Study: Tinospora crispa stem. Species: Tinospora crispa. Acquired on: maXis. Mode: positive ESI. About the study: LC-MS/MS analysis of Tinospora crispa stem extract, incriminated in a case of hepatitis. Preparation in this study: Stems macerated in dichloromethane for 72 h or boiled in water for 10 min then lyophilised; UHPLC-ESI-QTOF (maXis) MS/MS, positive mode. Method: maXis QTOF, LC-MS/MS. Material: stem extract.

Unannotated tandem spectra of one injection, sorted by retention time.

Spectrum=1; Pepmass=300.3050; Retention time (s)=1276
Peak m/z	rel. int.
116.0526	100
148.0253	61
117.0915	58
118.0474	56
109.1001	42
107.0858	33
135.1155	28
103.0743	24
135.0314	22
173.8722	22
263.1709	20
163.0787	20
257.1607	19
105.0539	18
222.8573	17
95.0841	16
223.2023	16
127.1077	16
128.9974	16
193.8528	16
153.1267	15
278.9351	15
133.9735	14
149.1300	14
93.0692	13
201.0157	13
174.8551	13
185.0276	13
148.9599	11
207.8747	11
298.1317	11
113.0938	10
202.8759	10
284.8802	10
148.9321	10
182.9120	9

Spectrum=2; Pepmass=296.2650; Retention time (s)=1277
Peak m/z	rel. int.
183.1370	100
116.0522	93
123.0805	69
121.1006	67
95.0858	66
148.0249	63
109.1008	59
123.1165	45
141.1260	41
135.1164	41
113.0602	35
105.0685	29
104.0506	19
93.0725	17
117.0700	17
127.0739	16
133.1020	15
261.2211	14
107.0837	14
91.0537	13
110.1017	13
161.1305	13
165.0497	12
103.0753	11
143.1307	11
169.1552	11
131.0856	11
181.1615	10
96.0867	10
168.9715	10
97.0675	10
173.0521	9
136.1184	9
149.1336	9
113.9835	9
124.0982	9

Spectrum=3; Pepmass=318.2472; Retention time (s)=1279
Peak m/z	rel. int.
135.0310	100
111.0813	58
123.1184	53
151.9878	47
206.8881	47
261.1403	47
141.0894	45
170.9592	45
237.8810	45
247.1215	45
138.9454	43
275.1595	43
168.8605	42
174.9014	42
166.0503	41
105.0003	39
151.0240	39
223.9503	38
178.1314	36
215.9711	36
125.0979	32
165.0419	32
218.8888	32
148.9319	30
204.9824	30
112.8979	28
109.1032	27
190.8726	27
162.8821	26
290.1397	26
235.0984	23
242.9022	23
248.8457	23
181.8287	22
233.1090	22
238.0539	18

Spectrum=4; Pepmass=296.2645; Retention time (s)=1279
Peak m/z	rel. int.
183.1378	100
95.0853	82
116.0528	69
169.1601	42
121.1020	36
123.0807	36
113.0595	35
135.1168	30
109.1019	29
105.0684	28
141.1271	27
93.0690	22
91.0523	22
148.0247	20
123.1172	20
137.0948	18
92.0568	17
149.0945	17
184.1378	16
106.0779	14
133.1009	14
149.0288	14
107.0866	13
159.1390	12
97.0626	11
111.1158	11
181.1567	11
163.1087	10
196.9178	10
124.0903	10
127.0756	10
88.0209	9
119.0868	9
94.0722	9
261.2218	9
271.0840	9

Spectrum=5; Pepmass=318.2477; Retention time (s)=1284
Peak m/z	rel. int.
135.0303	100
255.9786	78
121.0144	69
174.9079	69
156.8893	66
281.1852	66
105.0677	64
139.0032	64
224.1063	61
129.9842	59
150.1396	59
92.0624	58
155.0628	55
241.1119	53
267.9044	53
155.0107	52
224.0343	52
102.9488	50
262.7734	50
148.0228	48
252.1414	48
229.1221	47
301.1598	47
117.0556	42
250.9031	42
121.0989	41
181.0869	41
219.0992	41
105.0196	39
107.9063	39
192.9140	39
258.0697	39
263.0692	38
103.9013	36
216.9579	36
105.0310	34

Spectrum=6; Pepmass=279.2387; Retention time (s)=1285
Peak m/z	rel. int.
167.0848	100
178.0760	89
177.0675	68
165.0688	51
168.0879	47
149.0242	42
93.0695	36
153.0649	29
135.1175	28
95.0874	26
223.0816	25
226.1244	23
97.0994	22
152.0605	21
179.8971	20
194.0703	20
105.0698	20
166.0746	20
213.9159	19
167.9939	19
111.0460	17
137.9543	17
139.0322	17
125.9629	16
110.1036	16
139.1134	15
91.0544	15
234.9269	15
156.9903	14
176.0631	14
243.2116	14
121.0289	14
131.0849	13
151.0523	13
107.0838	13
147.0816	13

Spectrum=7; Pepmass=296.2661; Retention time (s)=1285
Peak m/z	rel. int.
107.0858	100
153.1272	95
121.1009	55
93.0693	51
135.1164	50
95.0854	42
97.0647	32
117.0690	30
148.0248	25
91.0556	24
109.1013	23
131.0853	19
94.0722	18
116.0538	17
123.1182	15
105.0693	15
124.1120	12
119.0849	11
106.0730	11
110.1050	11
251.2366	11
121.0643	10
149.1337	10
147.1172	8
243.2094	8
111.0819	8
145.1013	8
158.9268	7
97.1010	7
137.1329	7
136.1209	6
165.1282	6
173.1311	6
108.0868	6
109.0643	6
261.2175	5

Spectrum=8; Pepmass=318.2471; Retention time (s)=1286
Peak m/z	rel. int.
220.1166	100
116.0506	95
255.9727	90
294.7998	90
145.0696	87
167.9434	87
152.0234	85
113.9633	79
197.8355	79
168.9263	77
286.0391	77
98.9761	74
135.0280	72
230.8817	69
100.9915	67
121.0177	67
128.9618	64
214.9168	64
277.3096	62
298.3072	62
118.0490	56
178.9308	56
153.0401	51
232.9083	44
184.8298	41
258.7784	41
230.9171	36
150.1319	33
202.8364	33
235.2421	33
230.0878	28
208.7875	26

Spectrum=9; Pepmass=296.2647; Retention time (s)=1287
Peak m/z	rel. int.
107.0858	100
153.1274	82
135.1168	65
121.1013	55
109.1009	44
93.0705	39
95.0843	35
116.0530	23
91.0543	22
97.0639	21
135.0805	19
117.0688	18
111.0821	15
148.0266	13
125.0968	13
123.1154	13
119.0854	13
159.1175	12
147.1163	12
105.0699	11
94.0731	11
103.0756	11
145.1020	11
136.1217	9
154.1269	9
149.1335	8
131.0834	8
177.1644	8
107.0484	7
149.0957	7
251.2341	7
165.1261	6
151.1489	6
121.0638	6
112.0835	5
133.1007	5

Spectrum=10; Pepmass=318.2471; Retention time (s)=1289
Peak m/z	rel. int.
145.0657	100
127.0531	83
135.0269	68
88.0213	56
155.0586	53
171.0101	45
116.0603	43
103.0742	37
262.8556	36
117.0561	34
202.8763	34
143.0487	33
248.9036	33
132.9627	32
213.1387	31
156.8793	30
242.9120	30
157.9040	29
198.9040	29
233.0652	29
262.1266	29
167.9897	28
213.0549	28
154.9393	27
155.9842	27
168.8613	27
274.8886	27
128.0611	25
135.0022	25
141.0135	25
221.9780	25
305.2295	25
109.1042	24
106.9427	23
156.0635	23
136.9694	22

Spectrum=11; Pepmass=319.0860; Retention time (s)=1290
Peak m/z	rel. int.
145.0630	100
128.0621	40
116.0527	34
155.0632	33
127.0543	33
183.9045	24
146.0660	21
191.0243	21
229.8603	18
103.0556	17
207.0525	17
201.8909	16
256.9353	15
299.1892	15
187.0256	14
137.0069	13
174.9487	13
280.2678	13
243.1256	13
156.9731	12
270.1448	12
134.9714	12
143.0479	11
294.1071	11
303.1371	11
156.0701	10
276.2092	10
115.0526	9
136.0291	9
162.9721	9
208.8861	8
299.0469	8
146.8832	7
131.9274	7
299.2758	5
155.0132	5

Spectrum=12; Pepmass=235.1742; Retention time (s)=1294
Peak m/z	rel. int.
179.1070	100
123.0411	25
178.0954	21
100.9380	17
134.0656	15
133.0513	15
188.1140	15
120.9535	14
163.0730	14
147.0054	13
158.9250	13
181.1209	13
221.1573	13
229.0068	13
191.0343	12
129.0203	12
195.0268	11
117.0554	10
175.9613	10
214.7862	9
153.0660	8
135.9445	8
178.8082	8
180.1541	6
147.0862	6
149.0665	6
119.9934	5
146.9777	5
123.1186	4

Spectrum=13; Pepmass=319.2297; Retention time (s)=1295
Peak m/z	rel. int.
145.0631	100
109.1013	48
190.8291	35
240.9031	35
127.0535	30
224.8790	30
279.8516	29
118.0858	28
206.8699	27
240.0984	27
186.0323	27
283.0904	26
128.0621	25
168.1026	25
131.0007	24
202.9155	23
200.0973	21
278.9009	21
149.8632	20
153.0396	19
169.0385	19
190.8673	19
218.9059	19
272.2409	19
235.8737	19
252.8824	19
269.8835	19
156.8862	18
297.0847	18
149.0599	17
165.9618	17
317.1743	17
206.9224	17
231.1317	17
284.7897	17
289.2035	17

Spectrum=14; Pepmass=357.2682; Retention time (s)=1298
Peak m/z	rel. int.
116.0510	100
289.0546	71
355.2457	68
194.0746	66
159.0480	63
223.9457	61
332.3021	60
254.9101	58
103.0738	56
313.1051	56
129.0692	55
127.8829	53
248.9191	53
168.9254	52
180.1086	52
207.9637	52
221.9148	50
131.0000	48
229.1093	48
134.9617	47
151.9763	47
220.8644	47
257.8765	47
341.1658	47
137.0229	45
290.8095	44
323.1346	44
352.2156	44
140.9439	42
156.8878	42
181.8294	42
254.8360	42
346.2430	42
133.9678	40
172.9559	40
226.9381	40

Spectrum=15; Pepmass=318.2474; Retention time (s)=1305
Peak m/z	rel. int.
155.0606	100
116.0529	95
121.0646	81
97.9894	76
316.3318	73
241.1425	68
238.8184	64
166.8658	61
167.0498	56
173.8676	56
153.0441	54
194.9072	54
233.2088	54
242.9253	53
102.0896	51
236.8701	51
124.0812	49
174.8983	46
193.0299	46
204.0664	46
209.9842	42
278.8749	42
301.1416	41
95.0826	39
115.0734	39
248.8693	37
105.9436	36
244.9560	34
275.1117	34
299.1201	25
127.0542	22
252.9071	22
287.0194	20
225.1200	17

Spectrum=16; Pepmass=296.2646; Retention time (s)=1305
Peak m/z	rel. int.
121.1003	100
135.1170	79
107.0843	44
95.0843	38
116.0536	37
93.0690	34
97.0651	26
133.1014	21
105.0683	17
91.0545	15
97.1032	15
148.0236	14
119.0903	13
109.1019	12
106.0751	12
131.0842	12
122.1022	12
108.0887	11
146.1064	11
149.1320	10
115.9706	10
145.1014	10
107.0504	9
187.1464	8
92.0561	8
123.1183	8
129.0233	7
179.1454	7
93.1051	7
98.9770	7
99.0807	7
101.0611	7
103.0757	7
110.1044	7
173.0479	7
109.0637	7

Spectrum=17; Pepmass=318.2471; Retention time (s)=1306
Peak m/z	rel. int.
128.0621	100
135.0286	69
171.0265	64
116.0535	59
127.0543	54
227.8006	53
263.9018	53
99.0808	52
131.9285	47
192.9074	47
116.9706	46
163.8680	46
240.9475	46
147.0086	44
145.0649	43
174.0915	43
219.9514	43
230.0520	43
251.0939	43
184.0540	42
101.0621	41
130.9636	41
97.9681	40
151.0191	40
156.0663	37
216.9178	37
261.0872	36
174.8980	35
178.8611	35
277.9210	35
168.8636	33
184.8309	33
193.8451	33
204.8160	33
220.0586	33
149.0609	32

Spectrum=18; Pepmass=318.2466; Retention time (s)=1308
Peak m/z	rel. int.
127.0547	100
194.8598	44
116.0537	43
118.0962	43
229.8803	42
128.0598	41
169.0646	41
243.8522	40
129.0428	39
130.9302	38
275.8236	38
142.9989	37
185.0292	37
206.7989	37
153.0387	35
170.9318	34
192.1004	34
196.9206	34
229.1144	33
133.9296	32
153.0011	32
197.8579	32
312.8922	31
93.0721	30
156.9765	30
180.8932	30
97.1005	28
145.0609	28
181.8292	28
202.8402	28
203.9005	28
272.9568	28
182.9208	27
103.0041	26
171.8805	26
187.0685	26

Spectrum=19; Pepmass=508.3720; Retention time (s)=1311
Peak m/z	rel. int.
320.2565	100
415.4557	58
321.2571	38
135.0807	29
310.9742	21
155.0541	21
329.3131	20
249.8806	20
101.0032	19
184.8883	19
212.1260	18
397.8193	18
225.9814	18
373.7426	17
368.9056	17
367.2698	16
314.8268	16
371.1640	16
174.0217	15
175.1502	15
323.2641	15
337.3406	15
407.2845	15
502.0711	15
191.0640	15
194.1344	15
223.2044	15
315.1587	15
453.8098	15
262.8422	14
349.0481	14
394.7489	14
274.8087	14
362.8011	14
442.7072	14
209.1155	13

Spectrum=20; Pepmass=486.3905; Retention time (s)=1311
Peak m/z	rel. int.
263.2352	100
280.2600	62
245.2289	44
109.1024	34
123.1172	31
142.1215	31
155.1426	24
275.8670	24
365.3664	24
173.0939	21
199.0323	21
337.2016	21
225.0908	20
346.8720	20
147.0808	20
254.2546	20
366.7659	20
246.2289	19
383.2526	19
454.3074	19
122.1054	18
230.1547	18
143.1245	18
314.9326	18
365.1399	18
461.4007	18
133.1025	17
135.1177	17
149.1308	17
179.1441	17
221.1853	17
238.2211	17
309.8232	17
254.8775	17
280.0750	17
437.1985	17

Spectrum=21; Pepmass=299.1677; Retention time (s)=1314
Peak m/z	rel. int.
103.0758	100
116.0522	94
123.1171	58
107.0866	57
113.0585	56
97.0642	50
131.1077	48
94.0715	38
140.9162	37
117.0555	36
204.1089	35
247.2425	35
130.9113	34
202.8950	34
263.1766	34
93.0698	32
183.0679	32
233.9214	30
103.9061	29
198.8849	28
187.0265	27
239.9198	27
195.0686	27
215.9013	27
99.9814	25
121.0992	25
154.9771	25
196.9863	25
157.8954	24
91.0535	23
118.0940	23
182.9883	23
192.0985	23
138.1260	22
208.8865	22
280.1292	22

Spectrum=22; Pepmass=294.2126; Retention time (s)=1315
Peak m/z	rel. int.
161.0966	100
179.1074	47
165.0550	39
221.1171	19
175.1135	17
203.1068	16
105.0700	16
133.1004	13
180.1101	10
162.0991	10
147.1163	9
147.0805	8
116.0524	7
176.1161	7
135.0814	6
146.0735	6
145.1019	6
137.0602	5
123.0431	5
133.0640	5
222.1211	5
187.1442	5
204.1112	5
177.1283	4
261.0341	4

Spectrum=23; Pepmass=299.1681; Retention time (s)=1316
Peak m/z	rel. int.
117.0907	100
148.0248	78
121.1015	46
131.1068	45
135.1192	44
93.0733	33
116.0532	32
97.0648	26
223.0627	26
95.0889	25
159.1347	25
121.0158	24
209.8938	22
225.0869	22
156.9798	22
179.0666	22
169.0546	21
91.0552	20
97.9903	20
130.0654	20
176.9476	20
165.1285	20
125.0938	19
140.0652	19
103.0724	19
170.8565	18
207.8785	18
132.1104	18
164.0766	18
123.1164	17
149.1294	17
218.8681	17
233.1078	17
132.8926	16
137.0107	16
142.9987	16

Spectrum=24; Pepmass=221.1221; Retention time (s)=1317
Peak m/z	rel. int.
161.0962	100
137.0579	92
105.0694	75
133.1009	47
179.1084	46
119.0839	40
131.0483	39
146.0724	39
91.0556	37
96.9360	27
165.0513	21
157.1018	20
155.0173	19
164.0809	19
97.9722	17
145.0751	17
159.0821	17
135.0826	17
119.0493	16
175.1126	16
109.0631	16
128.0595	15
192.0906	15
107.0837	15
115.0514	14
119.0152	14
122.0946	13
120.0923	13
121.0688	13
130.8887	13
149.0608	13
102.9459	12
151.0785	10
117.0688	9
133.0655	9
136.0276	8

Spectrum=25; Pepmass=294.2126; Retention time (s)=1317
Peak m/z	rel. int.
161.0960	100
179.1057	38
165.0543	29
221.1181	22
137.0585	21
105.0711	18
175.1092	12
162.1020	12
133.0636	12
148.0237	11
109.1009	10
121.0658	8
116.0540	8
115.0553	8
133.1013	7
95.0844	7
132.8873	7
131.0863	7
203.1067	7
169.1229	6
107.0878	5
219.1635	5
101.9489	5
193.1215	5
117.9600	4
91.0497	4
142.0777	4
163.1007	4
167.0610	4
200.8969	4

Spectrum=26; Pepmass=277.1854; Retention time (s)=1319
Peak m/z	rel. int.
161.0977	100
105.0690	49
160.0876	41
137.0576	39
165.0544	37
123.0435	35
179.1049	34
108.0567	29
149.0256	27
170.9338	26
121.0670	25
124.0510	25
229.0926	25
170.9564	24
150.0305	23
133.1024	23
131.0860	22
180.8878	22
146.0738	21
147.0757	21
115.0566	20
213.9270	20
143.8812	20
191.9416	20
193.1207	20
202.8944	19
203.0423	19
162.9253	18
239.0979	18
121.1023	18
143.0845	18
176.9406	17
152.9556	17
205.1115	16
243.1059	16
121.0279	15

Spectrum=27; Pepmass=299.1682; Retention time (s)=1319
Peak m/z	rel. int.
103.0755	100
148.0245	99
116.0521	97
122.1024	42
131.1075	40
95.0859	38
113.0141	37
209.0665	31
108.0880	30
264.0308	30
125.0950	29
175.8571	29
205.0629	29
195.8512	29
95.0091	28
97.0683	27
145.1182	27
257.1427	27
158.9297	26
202.8445	25
230.8658	25
232.8969	25
117.0545	24
135.1176	23
175.0033	23
142.9971	21
204.8880	21
133.9678	21
236.8256	21
133.9304	20
180.0022	19
220.8833	19
230.8093	19
259.8525	19
114.9633	18
213.1140	18

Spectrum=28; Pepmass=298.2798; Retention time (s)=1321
Peak m/z	rel. int.
116.0527	100
148.0252	89
117.0917	59
97.0649	40
109.1004	35
88.0512	31
122.1070	30
103.0758	29
225.9259	23
109.9805	22
93.0698	21
111.0817	21
149.1324	20
95.0916	18
188.0531	18
109.0636	17
131.9292	17
187.8839	17
237.0499	17
90.0164	16
97.1003	16
145.1221	16
158.9291	16
218.8951	15
119.0699	15
150.0210	15
169.1202	15
228.8925	15
232.8727	14
259.8551	14
95.0477	14
121.0999	14
134.9720	13
271.2617	13
179.8293	12
159.0556	12

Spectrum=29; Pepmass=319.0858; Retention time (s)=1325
Peak m/z	rel. int.
155.0610	100
135.0290	39
161.0971	29
127.0550	24
105.0115	23
263.9042	22
129.0532	22
156.0582	21
145.0635	20
121.0170	19
227.0648	18
133.9237	17
157.9060	17
173.1335	16
228.8843	16
231.1517	16
113.9088	15
97.0998	15
128.0691	15
206.9932	15
286.8571	15
113.0638	14
160.9880	14
182.9266	14
173.8806	13
175.9188	13
184.8336	13
289.1331	13
137.0071	13
317.2881	13
192.9169	13
113.0101	12
194.8774	12
279.1773	12
90.9043	11
151.0208	11

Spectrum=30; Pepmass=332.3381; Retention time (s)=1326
Peak m/z	rel. int.
240.2670	100
221.0898	46
109.1000	42
300.1713	42
216.8746	40
120.0801	38
160.9931	34
148.8974	33
155.0600	33
268.8655	33
91.0584	32
171.0777	32
282.9954	32
175.8804	29
137.0962	29
212.9388	29
263.2339	29
163.8734	28
214.8660	28
130.8880	27
201.0049	27
228.8636	27
109.0655	25
199.0991	25
105.0693	23
182.8888	22
246.8640	21
153.0153	21
251.8967	21
317.0115	20
250.0419	18
316.8856	18
189.8500	17
269.8551	17
230.0455	16
317.1313	16

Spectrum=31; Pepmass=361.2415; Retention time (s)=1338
Peak m/z	rel. int.
239.7691	100
184.1385	80
116.0526	67
317.3041	62
160.9931	57
233.8619	57
292.2447	54
268.9227	52
188.9134	51
145.0658	46
150.9281	45
228.9536	43
240.9908	43
291.7986	43
325.8801	43
147.0117	42
251.1486	41
288.8688	41
301.7647	41
224.1161	39
299.1839	38
342.1005	38
314.1680	36
233.0327	35
237.0796	35
261.8814	35
285.1610	35
217.0247	32
303.8202	32
258.1535	30
292.9665	30
138.9053	29
312.7560	26
101.9827	25
144.8877	25
118.0606	22

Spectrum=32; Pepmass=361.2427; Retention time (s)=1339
Peak m/z	rel. int.
116.0520	100
111.1239	43
168.8865	35
208.8877	34
259.8526	34
99.0799	33
117.0542	33
299.1647	32
106.0728	31
111.0822	30
141.0756	29
174.0509	29
317.1243	29
90.0167	28
246.8546	28
118.0470	27
132.9875	26
192.9117	26
336.9756	26
341.1519	26
278.8847	25
182.9830	24
328.2773	24
158.9989	23
181.8262	23
235.9799	23
95.0860	22
109.0988	22
184.0505	22
199.1329	22
165.1615	21
358.9840	21
186.8337	21
204.8836	21
168.8612	19
294.8135	19

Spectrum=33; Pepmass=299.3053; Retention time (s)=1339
Peak m/z	rel. int.
103.0755	100
116.0520	45
117.0889	38
95.0848	35
97.1036	33
92.0583	33
122.1001	30
149.1339	29
117.0644	28
118.0463	28
225.8926	28
149.0306	26
107.0852	25
110.1058	25
121.0634	25
121.0975	25
141.1261	24
187.9125	22
207.8549	22
139.1141	21
202.1916	21
152.9518	21
147.0425	20
185.8915	20
226.0771	20
112.8979	19
107.8966	18
220.1326	17
109.1006	17
111.1206	17
145.1293	16
150.0192	16
183.0744	15
135.1161	15
148.0241	15
242.1420	15

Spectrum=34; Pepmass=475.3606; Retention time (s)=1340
Peak m/z	rel. int.
196.0952	100
387.1522	41
405.1625	37
370.1790	28
122.0573	27
327.9733	26
248.0960	25
137.0077	24
391.8398	24
397.1604	24
406.8148	24
140.1084	24
175.1517	24
241.1562	23
198.0978	22
219.2355	22
265.8512	22
339.8626	22
130.9999	21
331.2123	21
260.0826	21
351.1352	21
175.0324	20
252.1594	20
339.0190	20
135.1126	19
214.9167	19
266.8447	19
361.2817	19
460.3887	19
294.7897	18
299.0617	18
324.9381	18
433.2026	18
448.8466	18
281.2452	18

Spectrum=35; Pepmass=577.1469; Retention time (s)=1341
Peak m/z	rel. int.
149.0238	100
193.0496	75
385.0921	50
150.0276	36
533.1046	19
360.0792	19
386.0963	17
326.0741	15
341.0708	13
194.0540	11
286.9365	10
216.9220	9
382.0574	8
575.4110	8
440.6750	8
440.7806	8
423.2761	8
270.9198	7
354.8629	7
475.2772	7
150.0822	7
469.2831	7
480.6555	7
487.0512	7
324.8347	7
359.0689	7
295.1955	7
323.8260	7
343.0814	7
461.7154	7
482.0311	7
503.0833	7
194.8621	6
198.8545	6
416.8400	6
438.8633	6

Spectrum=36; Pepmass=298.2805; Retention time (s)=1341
Peak m/z	rel. int.
103.0750	100
116.0531	83
133.0999	57
136.1180	41
104.0774	30
111.0807	30
149.1315	30
95.0845	28
135.0895	28
245.0467	26
104.0617	26
164.8747	26
283.0291	26
115.0755	25
150.9128	25
163.1111	24
109.1011	24
148.0213	24
178.1680	24
144.0869	23
121.1000	22
150.0086	22
177.1644	22
113.0957	21
173.1541	21
137.1370	20
276.9141	20
171.1177	20
197.8902	20
113.8684	19
130.8896	19
135.1153	19
139.1157	19
149.0260	19
205.0871	19
283.0542	19

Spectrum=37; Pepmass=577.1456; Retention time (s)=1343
Peak m/z	rel. int.
149.0225	100
193.0500	78
534.1085	49
320.2531	32
533.1198	28
151.0284	24
275.1561	24
286.9509	24
376.2220	24
394.9749	22
404.7654	22
300.9119	21
385.0891	21
575.4816	21
326.9596	20
383.2434	20
271.8099	20
366.0882	20
412.7476	20
192.8423	19
317.1964	19
338.8604	19
342.7440	19
444.8096	19
445.7188	19
169.1439	18
133.0839	18
304.1625	18
290.0514	17
298.9575	17
324.8878	17
385.2353	17
442.8956	17
194.9373	17
246.8663	17
150.0247	16

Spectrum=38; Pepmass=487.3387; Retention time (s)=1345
Peak m/z	rel. int.
365.1451	100
120.0800	62
279.2329	59
383.1620	43
261.1610	31
312.9266	27
405.1093	26
233.1641	25
147.1182	25
202.8406	25
369.1589	25
431.1081	25
419.1825	24
457.1806	24
240.9072	23
401.1674	23
159.1187	23
338.9843	23
467.4214	23
356.1286	22
361.9808	22
475.2080	22
225.8524	22
344.7933	22
401.7846	22
169.0392	21
235.1198	21
306.7819	21
248.0257	20
287.0923	20
322.8720	20
326.7758	20
194.9457	20
360.7075	20
384.1501	19
149.0373	19

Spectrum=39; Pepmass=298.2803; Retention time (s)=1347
Peak m/z	rel. int.
103.0756	100
117.0924	66
148.0253	49
95.0855	41
97.1006	35
141.1252	35
123.1168	28
109.1010	28
121.1019	27
135.1168	26
116.0530	24
175.1505	23
93.0701	22
237.0980	22
91.0543	19
179.0543	19
109.0647	18
283.1626	18
107.0854	18
97.0633	17
150.1353	16
175.8622	16
242.9503	16
124.1190	16
139.1145	16
147.9041	15
130.9470	15
136.8846	14
149.1331	14
210.8794	14
217.8021	14
90.9012	14
119.0873	14
193.0381	14
130.8916	13
245.0623	13

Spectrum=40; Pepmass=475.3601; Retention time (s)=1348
Peak m/z	rel. int.
196.0976	100
302.2430	28
202.9230	27
256.9088	25
267.1045	24
197.0960	21
365.1489	21
339.9176	20
179.9987	20
254.9514	19
311.8996	19
330.7834	19
358.0093	19
358.8669	19
401.2180	19
392.9323	19
401.0837	19
351.1310	18
369.1481	18
266.8376	18
138.0086	17
291.8848	17
194.8588	17
145.0169	16
250.9127	16
376.7106	16
387.1520	16
213.1009	15
278.9829	15
459.1966	15
267.1645	15
411.1670	15
183.0355	14
269.9028	14
390.7802	14
234.9289	14
